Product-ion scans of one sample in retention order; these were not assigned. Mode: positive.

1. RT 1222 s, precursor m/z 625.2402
strong (>30%): 133.093 325.320 437.795 521.255 538.230 538.282 539.269 565.247 566.247 583.291 607.343 608.271 609.267 623.267

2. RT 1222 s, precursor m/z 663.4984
strong (>30%): 325.276
medium (5-30%): 137.131 289.248 307.260 319.230 326.276 339.251 340.248
weak (<5%): 95.086 123.119 127.110 135.130 305.230 321.244

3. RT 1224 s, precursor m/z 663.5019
strong (>30%): 325.274
medium (5-30%): 307.259 308.265 321.235 326.281 339.249
weak (<5%): 127.110 201.235 289.259 301.212 305.218 327.280 340.258 341.258

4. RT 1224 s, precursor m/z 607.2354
strong (>30%): 161.132 234.257 268.295 319.206 371.260 547.231 548.222

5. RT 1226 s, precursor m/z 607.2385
strong (>30%): 147.118 547.227

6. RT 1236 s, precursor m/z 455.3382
strong (>30%): 177.163
medium (5-30%): 95.085 107.086 121.105 127.116 133.100 135.117 137.132 189.162 201.162 203.180 327.229 409.348 437.340

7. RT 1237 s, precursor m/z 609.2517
strong (>30%): 591.262 592.269
medium (5-30%): 359.120 549.274 586.347

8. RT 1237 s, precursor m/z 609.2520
strong (>30%): 591.259 592.264
medium (5-30%): 165.092 517.255 531.232 559.223 593.275

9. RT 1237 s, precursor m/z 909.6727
strong (>30%): 437.338 455.353 456.346
medium (5-30%): 109.103 149.131 177.164 189.163 195.173 409.341 410.395 437.417 438.354 455.504 457.363

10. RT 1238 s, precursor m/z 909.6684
strong (>30%): 177.164 437.337 455.352 456.355
medium (5-30%): 189.175 195.172 205.154 342.237 409.340 409.451 438.339
weak (<5%): 109.102 191.179 327.232

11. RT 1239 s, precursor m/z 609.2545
strong (>30%): 591.263
medium (5-30%): 531.235 532.312 549.256 550.258 559.220 592.247 593.251
weak (<5%): 520.227 532.240 560.218 577.239

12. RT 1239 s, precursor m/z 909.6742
strong (>30%): 409.348 437.341 455.351 456.351
medium (5-30%): 109.098 177.163 189.165 195.178 249.190 327.274 411.349 438.343 457.333 457.384

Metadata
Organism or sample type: Eremophila gilesii
Mass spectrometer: micrOTOF-Q II
Setting: eremean
Phylogenetic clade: h12
Material: leaf extract
Dataset: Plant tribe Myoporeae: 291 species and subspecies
